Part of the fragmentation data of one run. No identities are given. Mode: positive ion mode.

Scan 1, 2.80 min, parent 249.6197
Peak m/z  Abundance
126.0421  4.66
139.0517  16.64
140.0610  3.28
145.0163  21.00
152.0590  3.74
161.0102  3.21
161.0634  28.40
163.0261  18.63
163.0662  4.12
174.0716  9.70
181.0368  17.18
182.0631  3.21
183.0788  38.87
189.0425  21.45
196.0858  12.15
205.0917  22.29
207.0523  33.22
218.0966  4.28
225.0603  3.97
227.1040  100.00
233.0700  21.45

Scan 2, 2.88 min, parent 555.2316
Peak m/z  Abundance
156.0877  2.51
163.0292  6.32
183.1207  2.19
189.0472  4.64
203.0637  2.58
205.0395  3.16
206.0341  2.32
207.0550  6.76
219.0431  2.38
222.0224  2.64
226.0905  2.19
233.0661  6.12
247.0446  2.38
249.0438  5.67
251.0827  8.18
275.0788  2.64
277.0984  7.34
292.0536  4.19
321.1353  2.38
381.1159  3.54
403.1066  2.19
409.1730  2.90
425.1456  6.45
468.1502  4.77
496.2755  2.51
511.2433  3.22
553.2403  6.90
555.2338  100.00

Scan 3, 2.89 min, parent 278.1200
Peak m/z  Abundance
120.0813  4.39
125.0233  5.71
133.0173  7.24
136.0648  3.78
138.0321  5.61
139.0512  6.33
147.0370  37.13
148.0406  4.90
155.0499  4.18
160.0465  10.31
161.0615  14.09
163.0287  8.16
174.0723  13.98
177.0466  9.28
182.0579  9.59
183.0763  16.74
195.0511  5.92
196.0826  5.71
203.0729  8.87
204.0731  6.33
205.0935  16.74
207.0529  7.65
227.1030  4.69
235.0861  5.31
249.0455  5.71
251.0782  9.28
257.0992  7.45
278.1199  100.00

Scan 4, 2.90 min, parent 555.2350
Peak m/z  Abundance
233.0679  4.88
251.0775  5.24
277.0991  3.15
437.2319  4.96
453.1994  3.23
468.1636  3.31
495.2396  12.29
496.2415  6.85
553.1652  4.41
553.2449  100.00
555.2361  67.24

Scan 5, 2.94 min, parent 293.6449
Peak m/z  Abundance
89.0598   6.26
139.0506  5.51
145.0170  13.11
161.0643  27.31
163.0273  17.13
174.0727  10.50
181.0379  16.87
183.0786  17.92
189.0436  25.40
196.0850  21.01
205.0909  12.55
207.0539  54.80
218.0992  15.34
225.0645  13.07
227.1078  11.39
233.0705  29.21
240.1125  9.98
249.1170  20.48
251.0800  50.71
271.1307  100.00
272.1325  4.62
277.0962  36.26
278.0992  6.45

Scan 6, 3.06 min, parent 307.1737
Peak m/z  Abundance
87.0426   17.31
89.0585   96.14
95.0926   17.31
99.8822   17.31
107.0451  17.31
107.0831  14.90
122.0554  13.94
126.0910  87.99
133.0871  42.31
136.0772  16.82
137.0773  22.12
138.0889  34.13
164.0378  23.56
164.0709  100.00
166.0900  59.13
170.0772  14.43
173.0784  15.87
177.1111  61.52
182.0784  33.18
208.0164  15.38
210.1183  27.88
221.1405  25.95
227.0661  13.94
233.2859  15.38
249.0795  15.38
265.0284  17.79
265.0568  16.82
307.1756  87.50

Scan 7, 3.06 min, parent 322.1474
Peak m/z  Abundance
89.0591   20.74
126.0908  5.05
132.0427  5.05
136.0771  22.38
146.0422  10.50
146.0627  4.50
160.9891  6.27
164.0728  24.15
168.0555  15.00
178.0677  5.46
178.9998  8.46
181.0611  14.32
182.0822  17.60
183.0610  5.73
191.0753  5.46
195.0237  6.68
203.0693  8.18
205.0913  11.46
218.1199  4.64
225.0888  8.87
227.0949  7.78
235.1075  5.18
251.0809  6.14
271.1305  6.00
276.1730  6.27
279.0882  8.32
300.1353  6.55
322.1446  100.00

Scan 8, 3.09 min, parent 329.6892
Peak m/z  Abundance
89.0593   100.00
90.0626   6.46
107.0696  4.20
133.0851  53.27
134.0878  3.87
144.0768  61.52
147.0422  4.86
166.0892  57.28
167.0932  3.51
173.0793  3.99
175.0958  4.66
177.1128  34.69
188.1032  32.18
210.1167  9.19
221.1371  10.40
232.1290  6.06
239.1503  3.15
265.1680  3.27
283.1753  6.24
295.0983  3.99

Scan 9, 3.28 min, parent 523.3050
Peak m/z  Abundance
89.0594   73.00
127.0738  17.81
127.1097  32.76
131.0880  33.91
133.0844  100.00
134.0947  22.99
157.0847  18.97
160.0763  26.44
177.1031  30.47
181.1109  16.66
197.0658  16.66
243.1314  34.47
246.1124  17.24
250.1453  21.84
270.0570  17.81
282.0562  18.97
339.0331  16.09
345.1268  16.66
347.2277  21.26
349.1671  16.66
349.1981  18.40
361.3174  19.54
398.0281  16.66
503.3036  23.56
504.3107  45.97
520.3314  37.35
521.1341  24.13
523.3126  40.80

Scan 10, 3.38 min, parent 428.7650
Peak m/z  Abundance
80.0548   8.91
87.0429   5.98
89.0594   73.93
102.0670  10.06
107.0703  4.44
111.0723  3.17
117.0913  3.22
124.0802  17.05
133.0853  100.00
134.0880  6.27
142.0900  3.48
146.0929  13.31
155.0992  29.17
164.1060  3.94
168.1066  5.11
175.0947  3.51
177.1117  51.27
178.1129  5.91
199.1249  16.14
221.1387  18.73
243.1512  5.78

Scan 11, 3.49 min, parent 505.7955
Peak m/z  Abundance
80.0540   7.06
87.0430   8.65
89.0593   92.92
90.0639   5.94
102.0673  7.53
111.0726  4.46
113.0595  3.80
124.0800  4.85
131.0717  5.83
133.0852  100.00
144.0783  18.80
155.0984  11.88
166.0900  25.56
175.0946  9.34
177.1121  45.39
188.1044  20.32
199.0927  3.84
199.1247  17.24
210.1165  12.89
221.1394  14.09
222.1486  4.17
232.1284  12.54
243.1513  12.93
254.1420  8.15
265.1587  7.50
309.1960  6.30
489.1740  4.89
494.3087  6.12

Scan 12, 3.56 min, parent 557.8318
Peak m/z  Abundance
80.0554   6.08
89.0596   82.62
131.0693  7.42
133.0853  86.43
144.0767  15.47
177.1118  40.26
178.1141  5.60
188.1030  21.31
199.1263  12.55
210.1136  25.81
221.1382  33.37
232.1292  19.18
254.1420  20.75
265.1641  11.68
276.1546  18.15
295.6950  8.68
305.1571  7.34
538.3286  13.89
538.8269  11.76
546.8412  14.99
547.3409  27.08
547.8306  12.47
549.3185  94.53
549.8231  26.68
550.3220  22.66
555.3553  13.42
555.8605  9.78
557.8305  100.00

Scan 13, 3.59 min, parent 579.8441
Peak m/z  Abundance
87.0450   7.61
89.0591   67.63
90.0622   7.51
124.0801  12.39
133.0848  100.00
144.0752  13.17
166.0925  29.27
177.1118  36.69
178.1155  9.46
188.1035  8.39
193.0484  32.01
210.1171  14.44
221.1361  13.95
232.1301  20.87
254.1426  15.03
295.6897  8.88
375.1824  7.90
427.7673  8.59
563.2708  9.37
568.8528  34.35
569.3612  11.32
569.8494  11.32
571.3334  51.81
571.8299  26.64
572.3392  11.61
577.3658  15.32
577.8612  8.10
579.8466  75.49

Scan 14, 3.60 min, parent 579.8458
Peak m/z  Abundance
87.0428   11.13
89.0591   96.92
133.0851  69.48
134.0914  6.29
144.0774  15.88
166.0912  20.52
177.1097  35.91
188.1020  22.75
193.0484  22.46
199.1214  11.52
207.0548  11.04
210.1170  11.61
221.1374  17.61
232.1274  15.88
254.1430  28.96
276.1525  16.06
295.6848  6.87
560.3388  7.07
563.2728  16.16
568.8567  23.03
569.3549  17.14
571.3342  62.65
571.8353  32.91
572.3423  12.29
577.3027  8.52
577.3642  14.90
577.8753  11.71
579.8443  100.00

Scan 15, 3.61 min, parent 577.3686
Peak m/z  Abundance
89.0593   100.00
133.0853  98.97
144.0770  21.13
155.0955  18.71
166.0914  20.92
177.1112  82.71
188.1055  18.10
193.0502  35.21
207.0561  16.10
210.1178  18.71
221.1369  11.67
232.1278  37.62
254.1427  36.21
265.1604  15.70
276.1591  14.89
298.1698  11.87
563.2742  17.31
568.8577  34.20
569.3564  41.46
569.8580  12.48
571.3378  38.62
571.8362  26.56
572.3331  24.34
572.8226  14.09
574.7900  18.51
575.3180  42.04
575.8177  17.31
577.3688  40.65

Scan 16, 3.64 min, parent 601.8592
Peak m/z  Abundance
89.0599   76.56
90.0632   11.36
133.0854  73.58
134.0870  8.73
144.0782  18.03
166.0898  14.36
177.1114  28.93
188.1046  25.95
199.1258  11.82
210.1154  23.65
221.1366  22.16
262.1255  7.35
265.1611  7.46
276.1540  9.53
298.1693  12.74
571.3504  8.95
590.8657  19.86
591.3732  19.40
591.8691  8.38
593.3457  71.78
593.8458  40.87
594.3455  11.71
594.8521  8.38
599.2257  7.92
599.3909  28.71
599.8876  31.81
600.3057  8.95
601.8563  100.00

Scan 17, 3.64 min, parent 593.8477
Peak m/z  Abundance
87.0430   9.17
89.0594   100.00
117.0936  10.21
124.0810  15.37
133.0852  97.80
134.0919  10.44
144.0753  21.56
166.0885  23.51
177.1115  45.87
178.1125  8.37
188.1033  38.31
199.1252  7.91
210.1151  10.32
219.1216  7.91
221.1402  38.65
222.1419  6.99
230.1521  9.06
232.1296  9.98
243.1531  15.71
254.1406  11.93
265.1631  7.45
298.1685  9.29
375.2031  7.34
568.8492  8.14
582.8594  7.11
590.8693  18.47
591.3651  15.71
593.8537  14.67

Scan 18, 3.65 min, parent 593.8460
Peak m/z  Abundance
87.0426   23.44
89.0586   59.86
90.0627   6.87
102.0694  10.00
103.0776  8.75
107.0716  8.44
117.0882  12.66
133.0856  100.00
134.0887  6.87
166.0910  17.50
175.0975  8.91
177.1106  56.54
186.1193  6.25
188.1046  21.56
221.1363  23.28
232.1286  12.82
233.1350  6.41
239.1553  7.81
243.1472  17.97
254.1412  20.15
265.1621  10.63
501.6694  6.09
535.3039  6.41
571.8690  8.12
590.8467  10.78
591.3112  7.81
591.3651  13.44
593.8547  16.41

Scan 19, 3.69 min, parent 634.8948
Peak m/z  Abundance
87.0454   13.21
89.0593   100.00
107.0660  8.84
124.0784  9.48
131.0713  6.41
133.0852  72.80
134.0926  7.95
144.0783  18.46
155.1004  13.21
166.0919  15.00
175.1008  7.05
177.1138  52.69
208.1462  6.28
210.1152  9.74
221.1381  27.32
222.1412  13.46
254.1428  9.10
265.1622  6.02
285.1664  7.43
295.6938  6.79
296.1931  6.92
361.7218  6.92
397.2518  7.43
626.8765  8.46
631.3567  6.02
631.8597  6.15
633.3380  35.01
634.8921  16.15

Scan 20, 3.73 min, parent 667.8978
Peak m/z  Abundance
89.0604   91.36
102.0678  21.33
117.0899  8.88
133.0840  96.44
177.1130  52.54
191.1148  9.90
193.0531  17.00
210.1140  19.03
221.1436  18.79
230.1561  10.15
238.0776  8.88
283.1753  9.14
285.1693  11.93
408.2422  9.64
489.3457  12.44
525.1908  10.91
526.0341  12.18
593.3353  13.20
656.9111  32.23
657.4103  45.68
658.1832  10.41
659.3830  60.16
659.8795  23.10
660.4474  12.18
665.3640  10.66
665.4141  28.69
665.9291  34.52
667.8947  100.00

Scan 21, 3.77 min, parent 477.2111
Peak m/z  Abundance
87.0411   5.38
89.0591   28.32
126.0925  5.68
127.1111  11.07
133.0854  9.07
144.0749  12.76
166.0905  18.35
169.1213  6.58
177.1126  16.75
202.9632  14.45
220.9726  41.97
233.0653  8.87
249.1104  42.07
251.1287  10.17
254.1395  5.98
329.0663  15.55
330.0698  6.38
331.0825  31.01
347.0830  7.28
349.0938  15.55
441.1844  9.67
442.2023  10.87
457.1877  27.32
459.2043  41.97
460.2026  6.18
475.2002  21.53
475.2517  100.00
477.2179  23.13

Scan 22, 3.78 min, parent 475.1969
Peak m/z  Abundance
89.0586   44.05
102.0686  24.92
109.0994  9.81
111.1186  34.25
124.0794  26.69
127.1115  27.01
133.0876  73.48
167.1090  13.83
177.1125  31.50
199.1305  12.86
202.9609  23.63
210.1212  17.04
220.9716  51.60
221.1388  11.74
249.1081  100.00
251.1212  13.34
309.1006  21.85
329.0659  39.55
331.0812  42.27
347.0793  29.27
349.0919  29.10
441.1873  12.37
457.1818  67.99
458.1997  14.46
459.2007  75.72
460.2081  15.91
473.1880  11.10
475.2000  67.82

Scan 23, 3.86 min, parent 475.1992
Peak m/z  Abundance
80.0525   8.01
109.0987  13.42
126.0908  13.24
127.1112  27.71
134.0943  6.62
167.1035  21.08
220.9696  18.64
249.0752  9.75
249.1102  100.00
250.1149  14.64
251.1222  12.37
265.1057  6.79
329.0696  13.76
330.0700  11.50
331.0786  8.89
331.1660  6.45
347.0761  32.57
349.0614  12.19
349.0906  20.03
395.2316  6.27
396.0287  6.97
455.2533  6.45
457.1832  43.04
458.1865  10.11
459.2064  13.24
473.1861  19.69
473.2970  8.01
475.1963  36.94

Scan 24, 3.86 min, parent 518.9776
Peak m/z  Abundance
80.0559   13.92
87.0423   13.28
89.0604   86.57
102.0670  16.00
124.0804  32.79
133.0840  100.00
144.0782  19.52
146.0430  6.56
146.0926  17.29
153.0889  6.40
155.1005  23.68
164.1029  10.40
166.0907  18.73
177.1114  44.80
178.1133  6.40
199.1233  20.80
209.1561  6.56
210.1187  15.36
219.1242  6.72
221.1359  11.68
243.1470  17.29
254.1478  7.04
265.1631  10.56
295.1663  7.04
317.7058  6.72
463.2582  6.56
503.2930  9.28
517.1976  7.36

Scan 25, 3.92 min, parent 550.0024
Peak m/z  Abundance
89.0581   60.11
90.0628   8.48
102.0670  21.79
103.0388  11.69
117.0905  11.47
124.0788  18.58
133.0852  100.00
134.0892  14.45
144.0632  8.48
155.0985  42.43
177.1128  66.31
178.1200  8.03
193.0211  9.17
199.1255  17.43
201.1064  18.58
210.1443  8.03
221.1386  33.72
232.1303  13.31
265.1659  11.01
276.1533  11.93
363.0601  8.95
402.2425  8.48
460.3069  10.55
525.1700  18.58
547.3148  10.55
547.3460  11.47
548.3027  8.72
548.3635  9.86

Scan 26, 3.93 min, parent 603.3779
Peak m/z  Abundance
89.0581   9.91
125.0976  5.49
133.0855  9.47
197.1137  3.77
215.1272  100.00
216.1260  7.86
221.1415  5.49
241.1503  4.63
259.1520  16.80
279.0826  4.09
301.1526  6.57
303.1811  10.22
304.1928  8.18
315.1257  7.10
345.1586  4.20
358.0484  4.63
540.3145  4.09
543.3705  4.63
551.1282  5.27
567.3247  17.11
569.3689  3.77
570.3465  5.38
581.2897  4.31
585.3442  17.65
586.3430  7.43
601.2829  3.77
601.3373  7.21
603.3829  40.36

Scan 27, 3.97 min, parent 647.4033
Peak m/z  Abundance
89.0585   6.95
133.0877  7.65
197.1167  5.77
215.1277  100.00
216.1316  14.78
259.1558  14.07
303.1791  12.72
479.2942  3.24
611.3640  8.48
629.3713  10.31
630.3851  6.95
640.4154  3.06
645.3784  4.00
647.4009  17.08

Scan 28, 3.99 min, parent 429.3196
Peak m/z  Abundance
98.9763   9.23
109.1003  8.93
128.0706  18.77
128.1038  10.77
130.0846  8.00
156.1029  11.08
161.0927  8.93
162.1410  11.39
171.1053  10.77
177.1585  9.54
201.0879  8.31
206.9868  10.16
244.0964  8.31
258.1187  8.93
261.2620  7.69
269.1852  8.93
310.1152  12.31
331.2283  14.77
339.2302  8.00
369.2307  8.00
386.0928  8.62
390.1877  10.16
393.2757  12.31
407.7087  8.62
415.2556  18.47
427.1147  13.85
427.2410  20.00
429.3195  100.00

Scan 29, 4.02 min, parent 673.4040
Peak m/z  Abundance
115.0831  12.32
117.0723  9.80
133.0834  21.01
134.9659  14.00
177.1090  23.54
189.1155  9.80
201.1058  7.84
210.0938  8.12
215.0867  7.84
215.1280  100.00
216.1307  34.74
259.1600  17.37
260.1049  7.84
276.1564  10.64
303.1783  16.81
309.1742  10.93
383.6991  8.40
402.1737  11.49
479.2971  14.00
505.7615  13.16
523.6606  8.12
525.7162  8.97
624.9889  9.24
651.3954  8.97
655.3867  34.45
656.3969  18.76
670.2672  11.49
671.3121  8.40

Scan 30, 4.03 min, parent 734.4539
Peak m/z  Abundance
89.0616   9.03
107.0697  5.81
117.0904  5.81
133.0840  6.43
169.1411  5.08
189.1013  3.84
201.0108  5.19
215.1286  100.00
216.1335  11.10
241.1412  8.72
259.1527  16.91
285.1054  4.46
303.1746  17.02
347.2081  11.41
348.2099  3.94
391.2378  6.02
402.2148  4.46
504.1698  3.53
551.3142  3.84
582.7764  4.46
675.6241  5.71
699.4094  8.61
717.4202  16.19
718.4314  4.15
728.5374  4.25
732.3364  4.67
732.4417  4.05
734.4564  96.39

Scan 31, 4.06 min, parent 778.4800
Peak m/z  Abundance
89.0594   13.10
133.0871  8.87
169.1012  3.81
215.1280  81.05
216.1337  11.85
241.1407  6.19
259.1536  13.29
303.1775  12.68
304.1840  3.30
317.1475  3.61
327.0820  3.40
341.2151  3.40
347.2054  5.36
348.2100  5.57
387.2347  3.61
391.2285  8.66
428.3017  4.12
430.3317  9.17
446.3363  3.81
479.2990  3.51
480.2801  3.20
489.0905  3.20
523.3038  4.12
546.3577  3.40
602.8049  3.51
743.4429  5.88
761.4200  3.51
778.4845  100.00

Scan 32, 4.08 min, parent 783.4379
Peak m/z  Abundance
133.0861  1.77
159.1186  2.73
215.1251  1.93
216.1299  4.61
217.1330  2.20
375.1829  2.30
395.2247  1.77
401.1496  1.77
417.2219  1.82
427.7608  2.09
437.2791  2.09
439.1461  1.82
482.2430  1.98
498.9602  1.88
525.9587  2.09
551.5867  1.77
572.3428  2.79
593.3408  2.20
662.2424  2.04
745.4124  1.98
759.0727  2.89
762.8151  1.77
779.4813  8.04
780.4769  8.63
781.2424  1.77
781.3396  1.98
781.4063  2.52
783.4399  100.00

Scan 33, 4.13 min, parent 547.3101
Peak m/z  Abundance
80.0537   6.84
87.0441   8.59
89.0597   10.16
115.0720  8.20
131.0854  6.05
133.0877  9.77
146.0916  18.16
158.0728  5.86
163.1135  6.05
177.1098  7.62
198.1087  6.05
199.1290  17.19
200.1464  6.05
220.7789  5.86
226.1244  6.05
301.1585  5.86
362.2526  6.64
410.6654  8.01
423.2566  6.45
431.1476  6.84
474.1603  6.05
487.7443  7.03
497.7221  8.40
507.2870  7.81
528.3085  6.45
545.3199  6.25
545.3600  6.05
547.3146  100.00

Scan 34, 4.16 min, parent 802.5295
Peak m/z  Abundance
123.1199  3.49
151.0773  3.39
159.1173  3.69
182.1306  3.29
197.1299  3.99
231.1740  3.89
253.1092  4.29
317.7896  3.89
326.2009  3.49
339.1986  3.89
353.1434  4.29
427.2850  4.29
428.3141  100.00
429.3201  26.15
430.3199  11.98
431.1779  4.69
443.2320  5.89
446.3266  27.25
447.1970  3.79
447.3283  3.39
448.3424  4.39
481.2654  3.49
573.2275  3.49
609.7319  3.49
621.5803  3.39
752.3594  7.48
753.3477  3.39
799.4627  6.59

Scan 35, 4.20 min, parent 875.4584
Peak m/z  Abundance
121.0652  15.01
133.1032  4.95
147.0810  7.17
177.1273  8.70
201.0921  4.69
203.1363  7.68
213.1256  4.35
225.1249  5.97
253.1542  6.06
265.1554  14.93
293.1949  12.37
294.1951  6.23
311.1989  19.46
312.2036  6.91
315.1387  5.29
339.1934  94.87
340.1964  27.56
353.2303  23.97
354.2302  4.95
357.2069  100.00
358.2072  34.47
363.1927  5.12
423.2202  5.55
441.2267  4.44
483.2364  5.97
484.3102  4.61
501.2484  4.69
875.4591  6.82

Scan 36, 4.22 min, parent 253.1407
Peak m/z  Abundance
104.1115  6.38
131.0860  4.88
189.1267  6.19
192.9381  3.94
194.0204  4.13
205.0963  3.00
206.8850  6.94
207.1417  10.50
221.1126  3.19
235.1392  4.50
244.1203  6.76
250.2755  3.00
253.1422  100.00

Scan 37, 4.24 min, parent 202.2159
Peak m/z  Abundance
81.0704   5.63
119.9510  5.37
162.1053  5.37
178.9754  4.35
184.2163  8.44
202.2177  100.00

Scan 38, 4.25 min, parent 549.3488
Peak m/z  Abundance
89.0587   7.64
124.0751  6.60
133.0844  9.89
177.1126  12.15
193.0543  5.90
207.0986  8.68
225.1365  8.51
227.1657  8.86
238.1046  7.12
241.1396  5.90
245.1518  5.04
259.0803  5.38
273.1658  5.90
285.1571  7.46
299.1766  66.99
300.1834  88.04
301.1905  29.17
397.2380  5.04
424.2646  15.45
425.2634  13.37
426.2766  28.47
427.2852  8.16
481.1342  5.38
489.1588  6.08
519.2852  7.29
539.8041  5.73
547.3353  13.89
549.3458  100.00

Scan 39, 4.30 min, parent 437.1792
Peak m/z  Abundance
93.0730   12.54
117.0671  9.49
121.0678  10.85
134.0864  9.49
139.1086  9.16
143.0838  10.51
144.0730  11.19
170.1019  10.51
176.1120  8.81
177.1099  9.16
194.1521  9.49
218.0132  11.19
235.1311  33.89
263.1565  10.51
271.1997  9.83
275.1180  9.83
300.2029  10.51
301.1616  14.23
317.1405  23.73
362.2600  12.20
377.1558  37.28
381.2845  16.94
403.2364  17.29
416.3394  11.19
419.1176  11.87
433.1914  11.19
434.1930  18.31
437.1743  100.00

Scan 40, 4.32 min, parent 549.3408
Peak m/z  Abundance
89.0587   2.92
133.0828  2.92
170.1179  2.75
189.0374  3.09
193.8090  2.84
209.1292  2.92
225.1415  3.50
241.1707  3.09
271.1461  11.01
299.1765  61.38
300.1818  71.63
301.1868  11.59
302.1843  3.84
339.1016  3.09
350.1377  2.58
359.2194  3.75
369.0179  2.92
424.2553  9.59
425.2682  7.92
426.2742  7.67
427.2792  5.76
453.3508  2.92
499.1421  3.92
509.2378  2.67
529.2996  3.42
547.2846  6.26
547.3506  6.84
549.3437  100.00

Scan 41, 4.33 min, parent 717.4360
Peak m/z  Abundance
93.0676   3.71
99.0766   4.95
109.0643  4.58
147.0824  4.08
161.1351  3.84
177.1180  3.71
199.1468  6.43
213.0527  4.58
214.1559  6.06
242.1194  4.08
257.1890  4.21
267.1827  4.95
271.1989  3.84
295.2039  9.03
303.1323  4.21
313.2166  20.30
314.1878  3.96
317.8495  4.08
341.2081  14.11
342.2209  4.46
359.2214  100.00
360.2260  27.10
361.2419  28.83
365.2060  3.96
434.1979  3.96
517.1714  4.21
559.1156  4.46
715.3309  5.32

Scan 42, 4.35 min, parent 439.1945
Peak m/z  Abundance
117.0676  11.04
149.1005  7.75
172.1242  8.45
193.1203  6.34
194.1084  6.34
199.1318  6.10
234.8205  6.81
237.0880  6.81
248.9633  6.81
249.1804  6.81
293.1897  6.34
293.2219  6.34
317.2282  5.87
318.1997  5.63
319.1490  5.63
350.6797  6.10
379.1652  16.91
379.2171  6.81
380.1414  10.33
385.2332  6.10
403.1890  8.45
420.2255  6.81
421.2621  10.10
433.1887  18.54
436.7319  7.75
437.1850  22.07
437.2240  14.32
439.1982  100.00

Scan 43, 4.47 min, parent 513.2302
Peak m/z  Abundance
81.0692   10.16
124.0720  6.51
124.9893  7.29
132.0884  11.46
133.0862  8.33
144.0660  6.51
163.0741  8.59
191.1388  19.53
205.0371  10.16
205.0883  8.59
225.0546  9.11
236.1326  7.03
236.2014  8.86
239.0921  11.98
241.1681  10.42
265.1304  7.81
273.1514  7.03
286.2248  7.81
298.1667  6.77
365.1860  7.55
453.2176  14.59
459.2003  7.55
474.2827  7.81
477.3251  6.77
497.2973  8.07
507.2640  7.03
511.2172  11.98
513.2297  100.00

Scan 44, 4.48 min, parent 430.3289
Peak m/z  Abundance
131.0885  5.46
133.0849  5.80
142.1220  6.12
150.1278  4.64
161.0204  4.47
161.1348  5.13
162.1269  12.41
163.1318  5.96
164.1385  4.47
213.1203  4.64
243.2010  4.97
247.1328  8.28
250.1297  7.29
251.0712  5.46
255.1181  4.97
296.1713  5.30
299.1341  6.79
332.9871  5.80
351.2251  5.80
366.3784  4.47
394.3197  9.44
412.3235  100.00
413.3263  24.34
414.3306  12.74
415.3054  4.31
428.2393  9.27
428.3346  6.29
430.3344  85.11

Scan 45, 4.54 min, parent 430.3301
Peak m/z  Abundance
112.0748  6.24
140.1008  3.18
159.1209  4.71
161.1325  4.82
162.1275  6.57
199.0284  3.61
212.2010  3.94
234.1624  3.72
271.2092  5.91
273.2228  4.38
274.2249  4.82
293.2112  4.71
308.1041  4.05
363.9827  3.07
383.0007  3.07
385.2396  3.29
389.1227  3.07
394.3164  7.56
412.3212  100.00
413.3237  30.00
414.3048  3.07
415.2496  3.29
415.2978  4.16
428.2698  4.27
428.3107  4.82
430.3338  55.76

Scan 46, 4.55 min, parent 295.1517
Peak m/z  Abundance
89.0594   4.74
95.0515   8.23
95.0845   4.49
99.0785   7.48
121.0529  4.99
137.0572  9.72
171.1179  6.98
173.1331  6.48
179.1459  9.23
205.0368  8.48
213.1453  6.23
235.1344  25.44
236.1280  4.74
237.1517  4.74
246.0801  4.49
270.9690  7.23
277.2248  6.48
293.2223  12.96
295.1529  100.00

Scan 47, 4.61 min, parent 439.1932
Peak m/z  Abundance
83.0460   4.55
89.0596   4.39
95.0469   6.02
119.0822  9.11
123.0805  4.55
135.1168  9.75
149.0953  8.62
159.1253  5.04
160.1175  6.18
161.1320  4.55
177.1024  6.02
177.1259  7.81
178.1284  4.88
179.1444  4.55
187.0297  4.55
215.0822  5.20
249.1208  5.04
295.2262  6.18
312.1144  4.71
319.1440  10.89
319.1750  6.51
340.0105  4.88
379.1731  6.34
380.1800  4.71
405.2739  5.36
430.2425  6.51
437.2562  11.71
439.1974  100.00

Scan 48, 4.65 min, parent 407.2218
Peak m/z  Abundance
95.0843   7.23
98.9878   8.44
105.0697  7.83
109.1013  12.65
127.1133  9.64
135.1108  7.83
141.1320  9.34
143.1107  8.13
149.0114  9.94
165.1240  8.73
190.1419  11.44
199.0874  8.73
214.1192  8.13
220.9291  9.34
225.0661  12.35
229.1476  7.23
237.0998  13.85
247.2066  7.53
248.1308  7.23
255.2350  9.03
257.0666  8.13
263.1782  7.23
267.8281  9.94
307.1690  8.73
343.1518  13.26
355.1042  10.24
405.1979  13.55
407.2167  100.00

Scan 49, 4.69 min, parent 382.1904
Peak m/z  Abundance
79.0531   15.94
87.0415   10.13
105.0713  11.65
109.1032  26.57
121.1025  26.33
125.0241  8.10
161.1327  35.68
167.1461  6.83
179.1439  7.09
180.1463  9.37
183.1019  7.09
185.1327  6.58
202.1080  7.34
233.1503  8.35
241.1551  6.83
244.9221  7.34
250.2351  7.85
261.1420  8.61
269.0330  7.09
301.1648  7.85
321.1664  66.59
322.1684  10.38
323.1495  12.41
337.2373  7.09
341.1562  7.09
365.3149  20.76
366.3257  11.14
382.1925  100.00

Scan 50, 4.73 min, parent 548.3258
Peak m/z  Abundance
99.9897   8.44
116.9909  8.97
156.0742  10.03
171.1479  8.97
242.1387  10.29
247.1311  7.39
255.1458  45.91
256.1476  12.93
286.1558  8.44
301.1989  9.50
303.1775  7.65
307.1566  10.55
319.1431  7.39
348.2077  13.72
386.0974  7.13
404.1922  8.18
415.2169  7.13
417.0450  11.08
422.2433  100.00
423.2491  30.87
424.2485  11.08
433.2332  7.13
475.2337  9.50
515.2163  7.65
527.4105  11.35
545.3228  19.00
546.3550  12.66
548.3271  53.57

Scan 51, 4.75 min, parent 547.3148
Peak m/z  Abundance
117.0550  8.60
117.0674  10.51
123.0953  9.55
125.9824  8.60
133.0808  18.47
135.0798  8.92
158.1016  11.47
167.0714  9.87
211.1216  12.74
241.1428  10.83
255.1488  69.75
275.2106  10.19
320.1747  12.74
335.1873  10.19
339.1785  8.92
389.3062  9.23
402.9873  8.60
411.1918  10.19
422.2396  100.00
423.2481  31.85
424.2558  9.23
428.1761  8.60
510.9639  9.87
523.2844  9.87
527.2896  8.92
539.7654  10.51
544.3191  9.23
545.3306  34.07

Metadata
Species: Homo sapiens
MS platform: maXis
Study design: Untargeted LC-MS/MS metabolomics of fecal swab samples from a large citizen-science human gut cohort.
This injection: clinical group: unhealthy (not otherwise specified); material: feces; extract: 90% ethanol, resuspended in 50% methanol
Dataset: AmericanGut3K dataset
Tags: Fecal
